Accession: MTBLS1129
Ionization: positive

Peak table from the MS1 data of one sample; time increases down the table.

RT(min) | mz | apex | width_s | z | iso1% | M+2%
2.71 | 587.822 | 3.9e3 | 2 | - | - | -
2.72 | 402.743 | 1.6e4 | 2 | - | - | -
2.72 | 700.362 | 1.3e4 | 2 | - | - | -
2.72 | 560.492 | 1.1e4 | 2 | - | - | -
2.72 | 560.291 | 1.1e4 | 2 | - | - | -
2.72 | 700.112 | 7.8e3 | 3 | 2 | 116 | -
2.72 | 360.211 | 7.8e3 | 5 | - | - | -
2.72 | 594.818 | 3.8e3 | 2 | - | - | -
2.72 | 535.284 | 1.4e4 | 2 | 2 | 49 | -
2.72 | 357.191 | 1.2e4 | 2 | 3 | 55 | -
2.72 | 560.695 | 9.8e3 | 3 | - | - | -
2.72 | 364.186 | 7.3e3 | 3 | - | - | -
2.72 | 573.306 | 7.1e3 | 2 | 2 | 65 | -
2.72 | 700.864 | 5.2e3 | 2 | - | - | -
2.72 | 560.891 | 5.1e3 | 2 | - | - | -
2.72 | 430.267 | 4.6e3 | 2 | - | - | -
2.72 | 465.921 | 4.4e3 | 2 | - | - | -
2.72 | 698.370 | 3.9e3 | 2 | - | - | -
2.72 | 749.625 | 3.8e3 | 2 | - | - | -
2.73 | 549.282 | 9.0e3 | 3 | 2 | 49 | -
2.73 | 255.945 | 8.0e3 | 3 | - | - | -
2.73 | 527.305 | 7.4e3 | 3 | 1 | 42 | -
2.73 | 613.968 | 5.0e3 | 2 | 3 | 151 | -
2.73 | 587.322 | 4.6e3 | 3 | - | - | -
2.73 | 546.263 | 4.5e3 | 3 | - | - | -
2.73 | 320.724 | 4.1e3 | 2 | - | - | -
2.73 | 386.729 | 4.1e3 | 3 | - | - | -
2.73 | 491.932 | 1.4e4 | 2 | 3 | 79 | -
2.73 | 591.808 | 1.2e4 | 2 | 2 | 76 | -
2.73 | 606.649 | 8.7e3 | 2 | - | - | -
2.73 | 928.440 | 7.2e3 | 2 | 2 | 97 | -
2.73 | 279.092 | 7.1e3 | 13 | - | - | -
2.73 | 920.454 | 7.1e3 | 2 | 2 | 81 | -
2.73 | 737.389 | 6.9e3 | 3 | 2 | 67 | -
2.73 | 536.553 | 6.6e3 | 2 | 2 | 82 | -
2.73 | 694.377 | 6.1e3 | 2 | 2 | 65 | -
2.73 | 442.189 | 6.0e3 | 2 | - | - | -
2.73 | 607.313 | 5.8e3 | 2 | - | - | -
2.73 | 470.718 | 5.7e3 | 2 | 2 | 54 | -
2.73 | 448.905 | 5.3e3 | 2 | - | - | -
2.73 | 631.945 | 4.5e3 | 2 | - | - | -
2.73 | 504.583 | 4.1e3 | 4 | 3 | 90 | -
2.73 | 320.159 | 3.7e3 | 3 | - | - | -
2.74 | 909.457 | 1.2e4 | 2 | 2 | 91 | -
2.74 | 332.216 | 9.8e3 | 2 | - | - | -
2.74 | 519.286 | 5.8e3 | 2 | 3 | 93 | -
2.74 | 510.299 | 5.0e3 | 2 | - | - | -
2.74 | 407.528 | 4.9e3 | 1 | - | - | -
2.74 | 478.990 | 3.8e3 | 1 | - | - | -
2.74 | 304.793 | 2.3e4 | 3 | 3 | 47 | -
2.74 | 447.564 | 2.2e4 | 3 | 3 | 67 | -
2.74 | 618.556 | 2.0e4 | 2 | 2 | 48 | -
2.74 | 440.500 | 1.6e4 | 2 | - | - | -
2.74 | 426.532 | 1.4e4 | 2 | 3 | 69 | -
2.74 | 478.488 | 1.4e4 | 2 | - | - | -
2.74 | 440.246 | 1.3e4 | 3 | 2 | 50 | -
2.74 | 670.846 | 8.9e3 | 2 | 2 | 79 | -
2.74 | 690.351 | 8.5e3 | 2 | 1 | 29 | -
2.74 | 637.312 | 7.2e3 | 2 | 3 | 87 | -
2.74 | 849.443 | 6.1e3 | 1 | - | - | -
2.74 | 586.659 | 6.1e3 | 2 | 3 | 101 | -
2.74 | 460.211 | 5.6e3 | 2 | - | - | -
2.74 | 474.211 | 5.5e3 | 3 | - | - | -
2.74 | 824.737 | 5.5e3 | 2 | - | - | -
2.74 | 364.652 | 4.3e3 | 2 | - | - | -
2.74 | 299.469 | 3.9e3 | 2 | 3 | 82 | -
2.74 | 530.308 | 3.9e3 | 4 | 2 | 67 | -
2.74 | 616.301 | 3.8e3 | 2 | - | - | -
2.74 | 498.938 | 3.8e3 | 3 | - | - | -
2.74 | 371.161 | 3.8e3 | 2 | - | - | -
2.74 | 574.993 | 3.7e3 | 2 | - | - | -
2.75 | 437.710 | 2.4e4 | 2 | 2 | 45 | -
2.75 | 448.698 | 1.9e4 | 2 | 2 | 51 | -
2.75 | 618.811 | 1.9e4 | 2 | - | - | -
2.75 | 618.307 | 1.5e4 | 2 | - | - | -
2.75 | 478.237 | 1.3e4 | 2 | 2 | 65 | -
2.75 | 475.656 | 1.3e4 | 2 | 2 | 45 | -
2.75 | 431.248 | 1.0e4 | 2 | - | - | -
2.75 | 912.361 | 9.8e3 | 2 | - | - | -
2.75 | 469.942 | 8.1e3 | 2 | 3 | 87 | -
2.75 | 430.998 | 8.0e3 | 2 | - | - | -
2.75 | 484.928 | 7.3e3 | 2 | - | - | -
2.75 | 428.708 | 7.0e3 | 1 | - | - | -
2.75 | 574.333 | 6.6e3 | 3 | - | - | -
2.75 | 449.699 | 5.7e3 | 2 | 2 | 47 | -
2.75 | 317.442 | 5.7e3 | 2 | - | - | -
2.75 | 484.259 | 5.7e3 | 2 | 3 | 82 | -
2.75 | 485.255 | 4.7e3 | 2 | 3 | 57 | -
2.75 | 896.383 | 4.5e3 | 2 | - | - | -
2.75 | 462.234 | 4.3e3 | 2 | - | - | -
2.75 | 718.374 | 3.9e3 | 4 | - | - | -
2.75 | 609.631 | 3.7e3 | 2 | - | - | -
2.75 | 437.235 | 2.1e4 | 2 | - | - | -
2.75 | 432.281 | 2.0e4 | 2 | - | - | -
2.75 | 538.783 | 1.7e4 | 2 | 2 | 35 | -
2.75 | 538.530 | 1.5e4 | 2 | 2 | 72 | -
2.75 | 351.701 | 1.5e4 | 2 | 2 | 41 | -
2.75 | 440.254 | 1.2e4 | 3 | - | - | -
2.75 | 184.074 | 1.1e4 | 1 | - | - | -
2.75 | 415.252 | 8.9e3 | 2 | - | - | -
2.75 | 584.933 | 7.5e3 | 2 | 3 | 126 | -
2.75 | 446.760 | 4.9e3 | 2 | - | - | -
2.75 | 365.867 | 4.4e3 | 2 | 3 | 71 | -
2.75 | 547.286 | 4.4e3 | 3 | - | - | -
2.75 | 514.301 | 3.9e3 | 4 | 2 | 64 | -
2.76 | 599.389 | 1.7e4 | 2 | 1 | 31 | -
2.76 | 566.832 | 1.5e4 | 2 | 2 | 60 | -
2.76 | 300.196 | 9.9e3 | 2 | 2 | 30 | -
2.76 | 711.356 | 7.9e3 | 2 | 2 | 73 | -
2.76 | 384.873 | 7.9e3 | 2 | - | - | -
2.76 | 576.800 | 7.1e3 | 3 | 2 | 43 | -
2.76 | 400.994 | 7.0e3 | 3 | 2 | 32 | -
2.76 | 378.164 | 6.7e3 | 3 | - | - | -
2.76 | 263.138 | 6.0e3 | 3 | - | - | -
2.76 | 349.144 | 5.8e3 | 2 | - | - | -
2.76 | 526.265 | 5.3e3 | 2 | - | - | -
2.76 | 717.700 | 4.8e3 | 3 | - | - | -
2.76 | 447.010 | 4.5e3 | 2 | - | - | -
2.76 | 534.322 | 4.4e3 | 3 | - | - | -
2.76 | 506.278 | 4.0e3 | 2 | - | - | -
2.76 | 525.867 | 1.2e4 | 2 | - | - | -
2.76 | 657.079 | 8.2e3 | 2 | 2 | 51 | -
2.76 | 657.333 | 6.9e3 | 3 | - | - | -
2.76 | 343.133 | 6.9e3 | 2 | - | - | -
2.77 | 507.936 | 1.6e4 | 2 | 3 | 93 | -
2.77 | 381.206 | 1.3e4 | 2 | - | - | -
2.77 | 558.948 | 1.0e4 | 2 | 3 | 94 | -
2.77 | 526.065 | 9.9e3 | 2 | - | - | -
2.77 | 456.985 | 6.2e3 | 2 | - | - | -
2.77 | 413.682 | 4.4e3 | 3 | - | - | -
2.77 | 761.398 | 4.3e3 | 3 | - | - | -
2.77 | 487.219 | 4.0e3 | 1 | - | - | -
2.78 | 583.312 | 1.9e4 | 2 | 3 | 88 | -
2.78 | 437.987 | 1.1e4 | 2 | - | - | -
2.78 | 437.738 | 1.1e4 | 2 | - | - | -
2.78 | 245.186 | 1.1e4 | 1 | - | - | -
2.78 | 607.978 | 1.1e4 | 2 | 3 | 117 | -
2.78 | 419.463 | 9.9e3 | 2 | 2 | 40 | -
2.78 | 365.391 | 6.9e3 | 2 | - | - | -
2.78 | 356.685 | 6.8e3 | 2 | - | - | -
2.78 | 386.724 | 6.2e3 | 3 | - | - | -
2.78 | 365.189 | 6.1e3 | 3 | - | - | -
2.78 | 428.174 | 5.1e3 | 3 | - | - | -
2.78 | 528.618 | 5.0e3 | 2 | - | - | -
2.78 | 495.768 | 1.0e4 | 2 | - | - | -
2.78 | 248.223 | 9.7e3 | 2 | - | - | -
2.78 | 268.090 | 7.4e3 | 2 | - | - | -
2.78 | 194.151 | 5.4e3 | 14 | - | - | -
2.78 | 493.619 | 4.5e3 | 2 | - | - | -
2.78 | 793.433 | 4.5e3 | 2 | - | - | -
2.78 | 446.259 | 4.2e3 | 6 | - | - | -
2.79 | 442.926 | 9.7e3 | 2 | 3 | 82 | -
2.79 | 663.890 | 5.7e3 | 2 | 2 | 69 | -
2.79 | 141.000 | 5.5e3 | 6 | - | - | -
2.79 | 359.228 | 5.4e3 | 2 | - | - | -
2.79 | 581.983 | 4.6e3 | 2 | 3 | 99 | -
2.79 | 656.606 | 4.1e3 | 2 | - | - | -
2.79 | 437.253 | 3.9e3 | 4 | - | - | -
2.79 | 528.962 | 3.8e3 | 2 | - | - | -
2.79 | 430.033 | 1.0e4 | 3 | - | - | -
2.79 | 255.945 | 8.3e3 | 5 | - | - | -
2.79 | 567.657 | 5.9e3 | 2 | - | - | -
2.79 | 538.037 | 5.4e3 | 3 | - | - | -
2.80 | 537.540 | 1.7e4 | 2 | - | - | -
2.80 | 537.288 | 1.4e4 | 2 | 2 | 65 | -
2.80 | 430.232 | 1.2e4 | 3 | - | - | -
2.80 | 425.747 | 1.0e4 | 2 | 2 | 42 | -
2.80 | 481.748 | 9.5e3 | 2 | - | - | -
2.80 | 426.001 | 9.2e3 | 2 | - | - | -
2.80 | 481.495 | 8.6e3 | 2 | 2 | 73 | -
2.80 | 430.434 | 7.7e3 | 3 | - | - | -
2.80 | 279.092 | 6.8e3 | 2 | - | - | -
2.80 | 716.047 | 6.3e3 | 2 | 3 | 156 | -
2.80 | 420.760 | 5.6e3 | 3 | 2 | 49 | -
2.80 | 448.258 | 4.8e3 | 3 | - | - | -
2.80 | 484.283 | 4.6e3 | 2 | - | - | -
2.80 | 596.647 | 4.5e3 | 4 | - | - | -
2.80 | 640.142 | 6.1e3 | 2 | - | - | -
2.80 | 502.290 | 4.6e3 | 2 | - | - | -
2.81 | 325.189 | 8.9e3 | 3 | - | - | -
2.81 | 593.046 | 7.5e3 | 2 | 2 | 84 | -
2.81 | 503.756 | 7.0e3 | 2 | - | - | -
2.81 | 458.251 | 6.7e3 | 2 | - | - | -
2.81 | 504.005 | 6.1e3 | 3 | - | - | -
2.81 | 491.746 | 5.2e3 | 2 | - | - | -
2.81 | 366.821 | 5.1e3 | 2 | - | - | -
2.81 | 436.253 | 4.5e3 | 2 | - | - | -
2.81 | 409.708 | 4.1e3 | 2 | - | - | -
2.81 | 328.169 | 4.0e3 | 1 | - | - | -
2.81 | 671.332 | 4.0e3 | 2 | 3 | 86 | -
2.81 | 987.518 | 3.9e3 | 1 | 2 | 92 | -
2.81 | 533.619 | 3.9e3 | 2 | - | - | -
2.81 | 523.305 | 3.8e3 | 3 | - | - | -
2.81 | 658.685 | 2.3e4 | 2 | 3 | 102 | -
2.81 | 692.337 | 1.3e4 | 2 | 2 | 70 | -
2.81 | 338.882 | 5.7e3 | 2 | 3 | 57 | -
2.81 | 730.277 | 5.7e3 | 3 | 2 | 78 | -
2.81 | 478.554 | 5.6e3 | 1 | - | - | -
2.81 | 421.680 | 5.1e3 | 2 | - | - | -
2.81 | 239.966 | 4.6e3 | 3 | - | - | -
2.81 | 380.181 | 4.3e3 | 2 | - | - | -
2.81 | 664.319 | 3.9e3 | 2 | - | - | -
2.81 | 549.732 | 3.9e3 | 2 | - | - | -
2.81 | 953.488 | 3.8e3 | 2 | - | - | -
2.82 | 703.328 | 9.3e3 | 2 | 1 | 43 | -
2.82 | 656.685 | 8.1e3 | 2 | 3 | 87 | -
2.82 | 703.821 | 6.7e3 | 2 | 2 | 60 | -
2.82 | 620.313 | 5.0e3 | 3 | - | - | -
2.82 | 709.371 | 4.6e3 | 3 | 2 | 118 | -
2.82 | 578.838 | 4.0e3 | 2 | 2 | 90 | -
2.82 | 502.234 | 1.5e4 | 2 | 3 | 71 | -
2.82 | 423.749 | 7.2e3 | 2 | 2 | 55 | -
2.82 | 547.952 | 5.7e3 | 2 | 3 | 104 | -
2.82 | 513.299 | 5.3e3 | 2 | - | - | -
2.82 | 819.042 | 3.7e3 | 3 | - | - | -
2.83 | 521.783 | 2.1e4 | 2 | 2 | 73 | -
2.83 | 389.725 | 9.1e3 | 2 | 2 | 60 | -
2.83 | 709.615 | 5.9e3 | 3 | 2 | 61 | -
2.83 | 481.928 | 5.6e3 | 2 | 3 | 97 | -
2.83 | 752.843 | 5.5e3 | 2 | 2 | 88 | -
2.83 | 514.886 | 5.0e3 | 2 | 3 | 74 | -
2.83 | 421.166 | 4.8e3 | 2 | - | - | -
2.83 | 721.881 | 4.5e3 | 2 | - | - | -
2.83 | 513.047 | 4.1e3 | 2 | - | - | -
2.83 | 623.884 | 1.8e4 | 2 | 2 | 71 | -
2.83 | 476.305 | 1.6e4 | 2 | 1 | 20 | -
2.83 | 682.359 | 1.2e4 | 2 | 1 | 35 | -
2.83 | 521.242 | 1.1e4 | 2 | 3 | 82 | -
2.83 | 383.946 | 7.5e3 | 2 | - | - | -
2.83 | 634.875 | 7.5e3 | 2 | 2 | 62 | -
2.83 | 540.760 | 7.0e3 | 2 | - | - | -
2.83 | 480.532 | 5.3e3 | 2 | - | - | -
2.83 | 758.902 | 4.3e3 | 4 | 2 | 109 | -
2.83 | 653.849 | 4.3e3 | 2 | 2 | 106 | -
2.83 | 781.358 | 4.1e3 | 2 | 2 | 71 | -
2.83 | 643.834 | 4.1e3 | 3 | - | - | -
2.83 | 510.255 | 4.0e3 | 3 | - | - | -
2.83 | 507.295 | 3.9e3 | 2 | - | - | -
2.83 | 541.253 | 3.9e3 | 3 | 2 | 81 | -
2.83 | 493.285 | 3.7e3 | 3 | - | - | -
2.84 | 376.209 | 1.5e4 | 2 | - | - | -
2.84 | 481.261 | 1.4e4 | 2 | 1 | 39 | -
2.84 | 511.595 | 1.2e4 | 2 | 3 | 80 | -
2.84 | 640.729 | 7.8e3 | 2 | - | - | -
2.84 | 640.136 | 7.7e3 | 3 | - | - | -
2.84 | 480.784 | 6.8e3 | 2 | - | - | -
2.84 | 383.276 | 5.8e3 | 3 | - | - | -
2.84 | 646.847 | 4.9e3 | 2 | - | - | -
2.84 | 492.941 | 4.3e3 | 3 | - | - | -
2.84 | 500.292 | 4.3e3 | 7 | - | - | -
2.84 | 766.882 | 4.2e3 | 2 | 2 | 82 | -
2.84 | 291.630 | 4.1e3 | 2 | - | - | -
2.84 | 428.906 | 4.0e3 | 2 | - | - | -
2.84 | 673.350 | 3.9e3 | 5 | - | - | -
2.84 | 640.336 | 1.5e4 | 2 | - | - | -
2.84 | 640.536 | 1.2e4 | 2 | - | - | -
2.84 | 197.173 | 8.7e3 | 160 | - | - | -
2.84 | 544.313 | 8.6e3 | 3 | 1 | 35 | -
2.84 | 489.764 | 6.9e3 | 2 | - | - | -
2.84 | 586.815 | 6.3e3 | 3 | - | - | -
2.84 | 596.055 | 5.7e3 | 2 | 2 | 53 | -
2.84 | 474.254 | 5.3e3 | 2 | - | - | -
2.84 | 800.166 | 4.4e3 | 2 | 2 | 70 | -
2.84 | 320.710 | 4.2e3 | 2 | - | - | -
2.84 | 506.947 | 3.9e3 | 3 | - | - | -
2.84 | 664.835 | 3.8e3 | 2 | 2 | 113 | -
2.85 | 645.314 | 2.2e4 | 2 | 2 | 60 | -
2.85 | 540.285 | 7.3e3 | 3 | 2 | 59 | -
2.85 | 596.309 | 6.5e3 | 3 | - | - | -
2.85 | 587.063 | 6.4e3 | 3 | - | - | -
2.85 | 626.326 | 4.9e3 | 3 | - | - | -
2.85 | 418.558 | 4.2e3 | 2 | 3 | 74 | -
2.85 | 373.245 | 4.1e3 | 2 | - | - | -
2.85 | 451.009 | 4.1e3 | 1 | 2 | 69 | -
2.85 | 379.537 | 1.8e4 | 2 | 3 | 70 | -
2.85 | 568.800 | 1.5e4 | 2 | 2 | 61 | -
2.85 | 498.541 | 9.0e3 | 2 | - | - | -
2.85 | 443.199 | 8.1e3 | 2 | 3 | 60 | -
2.85 | 451.261 | 5.9e3 | 2 | - | - | -
2.85 | 429.518 | 5.4e3 | 2 | - | - | -
2.85 | 634.326 | 5.0e3 | 2 | - | - | -
2.85 | 572.016 | 4.5e3 | 3 | - | - | -
2.85 | 478.277 | 4.3e3 | 3 | - | - | -
2.85 | 392.185 | 3.8e3 | 2 | 3 | 66 | -
2.86 | 590.303 | 1.2e4 | 1 | 2 | 53 | -
2.86 | 498.291 | 1.1e4 | 2 | 2 | 65 | -
2.86 | 429.265 | 8.7e3 | 4 | 2 | 35 | -
2.86 | 664.053 | 6.9e3 | 2 | 3 | 108 | -
2.86 | 477.934 | 5.0e3 | 2 | - | - | -
2.86 | 487.607 | 4.8e3 | 2 | - | - | -
2.86 | 141.002 | 4.6e3 | 3 | - | - | -
2.86 | 236.999 | 4.2e3 | 29 | - | - | -
2.86 | 486.940 | 1.2e4 | 2 | - | - | -
2.86 | 541.751 | 1.2e4 | 3 | 2 | 59 | -
2.86 | 554.264 | 1.2e4 | 2 | 3 | 80 | -
2.86 | 582.234 | 7.1e3 | 2 | - | - | -
2.86 | 464.272 | 6.5e3 | 2 | - | - | -
2.86 | 595.289 | 5.2e3 | 2 | - | - | -
2.86 | 680.864 | 4.8e3 | 2 | - | - | -
2.86 | 538.276 | 4.8e3 | 2 | 2 | 96 | -
2.86 | 434.193 | 4.5e3 | 1 | - | - | -
2.86 | 594.620 | 3.7e3 | 2 | - | - | -
2.86 | 466.268 | 3.7e3 | 4 | - | - | -
2.86 | 430.558 | 3.7e3 | 3 | 3 | 90 | -
2.87 | 454.246 | 1.4e4 | 3 | - | - | -
2.87 | 439.937 | 7.8e3 | 2 | 3 | 76 | -
2.87 | 538.528 | 6.2e3 | 2 | - | - | -
2.87 | 710.299 | 6.0e3 | 2 | - | - | -
2.87 | 659.400 | 5.5e3 | 2 | 2 | 72 | -
2.87 | 374.629 | 5.3e3 | 2 | - | - | -
2.87 | 526.306 | 5.2e3 | 3 | 2 | 51 | -
2.87 | 629.845 | 4.8e3 | 2 | - | - | -
2.87 | 481.222 | 4.5e3 | 2 | - | - | -
2.87 | 393.200 | 1.5e4 | 2 | 2 | 38 | -
2.87 | 751.898 | 1.2e4 | 2 | 2 | 82 | -
2.87 | 523.932 | 8.1e3 | 2 | 3 | 122 | -
2.87 | 469.751 | 7.6e3 | 3 | 2 | 38 | -
2.87 | 552.535 | 6.5e3 | 2 | 2 | 80 | -
2.87 | 469.500 | 6.5e3 | 2 | 2 | 68 | -
2.87 | 514.586 | 5.0e3 | 2 | - | - | -
2.87 | 482.224 | 4.3e3 | 2 | - | - | -
2.87 | 625.997 | 3.9e3 | 2 | - | - | -
2.87 | 760.404 | 3.8e3 | 3 | 1 | 53 | -
2.88 | 516.310 | 1.6e4 | 2 | 1 | 31 | -
2.88 | 570.798 | 1.4e4 | 2 | - | - | -
2.88 | 393.205 | 1.3e4 | 3 | 2 | 42 | -
2.88 | 393.453 | 1.2e4 | 2 | - | - | -
2.88 | 570.550 | 1.0e4 | 2 | 2 | 79 | -
2.88 | 552.788 | 6.5e3 | 2 | - | - | -
2.88 | 271.178 | 6.0e3 | 2 | - | - | -
2.88 | 760.724 | 3.7e3 | 2 | - | - | -
2.89 | 769.404 | 9.7e3 | 3 | 3 | 105 | -
2.89 | 407.743 | 9.4e3 | 2 | 2 | 58 | -
2.89 | 520.804 | 9.2e3 | 3 | 2 | 78 | -
2.89 | 620.308 | 5.8e3 | 2 | - | - | -
2.89 | 647.344 | 4.5e3 | 5 | - | - | -
2.89 | 420.244 | 4.4e3 | 1 | 2 | 48 | -
2.89 | 445.263 | 4.3e3 | 3 | - | - | -
2.89 | 314.506 | 4.2e3 | 2 | - | - | -
2.89 | 523.272 | 2.0e4 | 2 | 2 | 55 | -
2.89 | 619.649 | 5.9e3 | 2 | 3 | 98 | -
2.89 | 508.754 | 5.1e3 | 2 | - | - | -
2.89 | 385.244 | 4.1e3 | 2 | - | - | -
2.89 | 587.051 | 3.9e3 | 3 | - | - | -
2.89 | 465.240 | 3.8e3 | 2 | - | - | -
2.90 | 461.749 | 7.5e3 | 3 | 2 | 55 | -
2.90 | 509.004 | 6.4e3 | 2 | - | - | -
2.90 | 486.280 | 6.3e3 | 3 | - | - | -
2.90 | 548.285 | 5.4e3 | 2 | 3 | 59 | -
2.90 | 681.367 | 4.9e3 | 3 | - | - | -
2.90 | 678.339 | 4.8e3 | 2 | - | - | -
2.90 | 574.305 | 4.4e3 | 3 | - | - | -
2.90 | 459.644 | 4.1e3 | 2 | - | - | -
2.90 | 641.698 | 3.8e3 | 1 | - | - | -
2.90 | 633.316 | 3.8e3 | 3 | - | - | -
2.90 | 574.054 | 3.7e3 | 1 | - | - | -
2.90 | 821.924 | 3.7e3 | 1 | 1 | 62 | -
2.90 | 581.062 | 1.0e4 | 2 | 2 | 75 | -
2.90 | 481.717 | 8.3e3 | 2 | 2 | 59 | -
2.90 | 597.289 | 7.1e3 | 2 | 1 | 39 | -
2.90 | 481.280 | 5.3e3 | 2 | - | - | -
2.90 | 641.029 | 5.2e3 | 2 | - | - | -
2.90 | 272.933 | 4.9e3 | 10 | - | - | -
2.90 | 508.072 | 4.1e3 | 2 | - | - | -
2.90 | 774.410 | 4.0e3 | 8 | 1 | 56 | -
2.91 | 321.479 | 1.1e4 | 2 | 3 | 51 | -
2.91 | 520.332 | 1.1e4 | 2 | - | - | -
2.91 | 525.287 | 1.1e4 | 2 | - | - | -
2.91 | 362.207 | 6.5e3 | 5 | - | - | -
2.91 | 625.825 | 5.9e3 | 1 | - | - | -
2.91 | 641.373 | 4.7e3 | 3 | - | - | -
2.91 | 655.822 | 4.2e3 | 3 | 2 | 108 | -
2.91 | 694.881 | 3.9e3 | 2 | - | - | -
2.91 | 434.230 | 3.7e3 | 3 | - | - | -
2.91 | 671.027 | 6.9e3 | 2 | 3 | 143 | -
2.92 | 514.790 | 1.5e4 | 2 | 2 | 78 | -
2.92 | 415.568 | 1.5e4 | 2 | 3 | 64 | -
2.92 | 331.651 | 9.8e3 | 2 | 2 | 39 | -
2.92 | 582.282 | 6.0e3 | 2 | - | - | -
2.93 | 572.811 | 2.0e4 | 2 | 2 | 55 | -
2.93 | 471.258 | 1.8e4 | 2 | 2 | 30 | -
2.93 | 477.919 | 1.8e4 | 2 | 3 | 108 | -
2.93 | 564.816 | 1.0e4 | 2 | - | - | -
2.93 | 394.862 | 9.1e3 | 2 | 3 | 52 | -
2.93 | 591.787 | 8.6e3 | 2 | 2 | 64 | -
2.93 | 471.007 | 7.8e3 | 2 | 2 | 56 | -
2.93 | 716.374 | 6.8e3 | 2 | 2 | 76 | -
2.93 | 627.675 | 5.5e3 | 2 | 3 | 89 | -
2.93 | 562.289 | 1.4e4 | 2 | 3 | 91 | -
2.93 | 468.710 | 1.3e4 | 2 | 2 | 49 | -
2.93 | 483.760 | 1.3e4 | 2 | 2 | 50 | -
2.93 | 421.969 | 1.3e4 | 2 | 2 | 43 | -
2.93 | 420.576 | 8.1e3 | 2 | - | - | -
2.93 | 532.253 | 7.7e3 | 2 | 2 | 69 | -
2.93 | 564.327 | 7.4e3 | 2 | - | - | -
2.93 | 565.309 | 4.9e3 | 2 | - | - | -
2.93 | 675.348 | 3.7e3 | 4 | - | - | -
2.94 | 626.147 | 1.8e4 | 2 | - | - | -
2.94 | 630.356 | 1.6e4 | 2 | - | - | -
2.94 | 626.347 | 1.3e4 | 2 | - | - | -
